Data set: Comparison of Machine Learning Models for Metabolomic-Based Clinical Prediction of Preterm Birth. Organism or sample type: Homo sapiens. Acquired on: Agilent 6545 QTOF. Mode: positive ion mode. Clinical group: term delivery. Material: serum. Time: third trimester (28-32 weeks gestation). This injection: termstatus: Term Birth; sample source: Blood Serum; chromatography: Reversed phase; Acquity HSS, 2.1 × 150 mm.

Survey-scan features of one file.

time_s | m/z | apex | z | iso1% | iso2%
275 | 605.342 | 6.6e2 | 2 | 77 | -
275 | 213.073 | 5.5e2 | - | - | -
275 | 476.268 | 5.3e2 | 2 | 52 | -
275 | 559.813 | 5.3e2 | - | - | -
275 | 123.081 | 2.4e3 | - | - | -
275 | 586.358 | 1.4e3 | 2 | 67 | -
275 | 617.345 | 1.1e3 | - | - | -
275 | 842.476 | 6.6e2 | - | - | -
275 | 549.808 | 6.5e2 | - | - | -
275 | 324.144 | 5.4e2 | - | - | -
276 | 358.209 | 2.4e3 | 1 | 18 | -
276 | 196.096 | 1.2e3 | - | - | -
276 | 539.324 | 7.1e2 | - | - | -
276 | 347.166 | 1.7e3 | - | - | -
276 | 217.144 | 1.2e3 | - | - | -
276 | 212.071 | 9.7e2 | - | - | -
276 | 283.164 | 6.4e2 | - | - | -
276 | 121.102 | 6.4e2 | - | - | -
276 | 125.096 | 5.7e2 | - | - | -
276 | 613.328 | 5.3e2 | - | - | -
276 | 760.437 | 5.3e2 | - | - | -
276 | 520.331 | 1.3e3 | 1 | 27 | -
277 | 199.132 | 2.2e3 | - | - | -
277 | 122.964 | 8.5e2 | - | - | -
277 | 237.160 | 1.1e3 | - | - | -
277 | 403.238 | 5.4e2 | - | - | -
277 | 143.060 | 1.2e3 | - | - | -
278 | 174.092 | 3.8e3 | 2 | 17 | -
278 | 239.070 | 3.3e3 | 1 | 13 | -
278 | 104.044 | 2.3e3 | - | - | -
278 | 209.079 | 2.2e3 | - | - | -
278 | 251.147 | 1.0e3 | - | - | -
278 | 337.212 | 9.0e2 | - | - | -
278 | 968.555 | 6.2e2 | - | - | -
278 | 150.089 | 3.7e3 | - | - | -
278 | 58.065 | 2.5e3 | - | - | -
278 | 211.143 | 2.2e3 | - | - | -
278 | 193.076 | 1.8e3 | - | - | -
278 | 138.063 | 1.5e3 | - | - | -
278 | 245.087 | 8.5e2 | - | - | -
278 | 118.051 | 7.1e2 | - | - | -
279 | 265.104 | 1.4e3 | - | - | -
279 | 97.065 | 1.1e3 | - | - | -
279 | 931.548 | 7.9e2 | - | - | -
279 | 114.092 | 5.3e2 | - | - | -
279 | 451.250 | 1.0e3 | - | - | -
279 | 241.141 | 7.8e2 | - | - | -
279 | 673.381 | 7.4e2 | - | - | -
279 | 221.079 | 7.0e2 | - | - | -
279 | 969.554 | 5.4e2 | - | - | -
279 | 139.076 | 1.6e3 | - | - | -
279 | 192.102 | 1.6e3 | - | - | -
279 | 805.449 | 6.2e2 | - | - | -
279 | 527.316 | 6.2e2 | - | - | -
279 | 135.081 | 6.0e2 | - | - | -
280 | 469.277 | 1.3e3 | 1 | 38 | -
280 | 137.096 | 1.2e3 | - | - | -
280 | 129.091 | 7.5e2 | - | - | -
280 | 660.876 | 5.4e2 | 2 | 88 | -
280 | 263.125 | 5.2e2 | - | - | -
280 | 652.883 | 6.8e2 | - | - | -
280 | 385.242 | 1.5e3 | - | - | -
280 | 641.892 | 1.0e3 | 2 | 86 | -
280 | 307.099 | 1.0e3 | - | - | -
280 | 664.377 | 1.0e3 | - | - | -
281 | 183.063 | 1.2e3 | - | - | -
281 | 233.115 | 1.1e3 | - | - | -
281 | 672.880 | 1.0e3 | - | - | -
281 | 212.099 | 1.0e3 | - | - | -
281 | 400.219 | 7.0e2 | - | - | -
281 | 205.045 | 5.4e2 | - | - | -
281 | 622.356 | 1.1e3 | 1 | 47 | -
282 | 225.110 | 3.0e3 | 1 | 13 | -
282 | 286.237 | 2.8e3 | 1 | 16 | -
282 | 217.144 | 2.4e3 | - | - | -
282 | 699.441 | 2.4e3 | 1 | 32 | -
282 | 350.225 | 1.6e3 | 2 | 43 | -
282 | 663.874 | 1.1e3 | 1 | 51 | -
282 | 273.130 | 1.0e3 | - | - | -
282 | 369.198 | 7.3e2 | - | - | -
282 | 716.410 | 6.0e2 | - | - | -
282 | 229.107 | 3.8e3 | 1 | 14 | -
282 | 471.196 | 2.0e3 | 1 | 23 | 29
282 | 283.151 | 1.9e3 | - | - | -
282 | 719.409 | 1.7e3 | 1 | 50 | -
282 | 261.157 | 1.6e3 | 1 | 22 | -
282 | 163.550 | 1.1e3 | - | - | -
282 | 697.927 | 6.8e2 | - | - | -
282 | 109.064 | 5.9e2 | - | - | -
283 | 397.159 | 1.5e3 | - | - | -
283 | 728.413 | 1.4e3 | 2 | 65 | -
283 | 143.036 | 8.3e2 | - | - | -
283 | 289.102 | 7.7e2 | - | - | -
283 | 137.054 | 6.9e2 | - | - | -
283 | 189.051 | 6.0e2 | - | - | -
283 | 734.423 | 5.8e2 | - | - | -
283 | 672.376 | 5.7e2 | - | - | -
283 | 169.086 | 1.7e3 | - | - | -
283 | 143.117 | 1.3e3 | - | - | -
283 | 250.144 | 7.7e2 | - | - | -
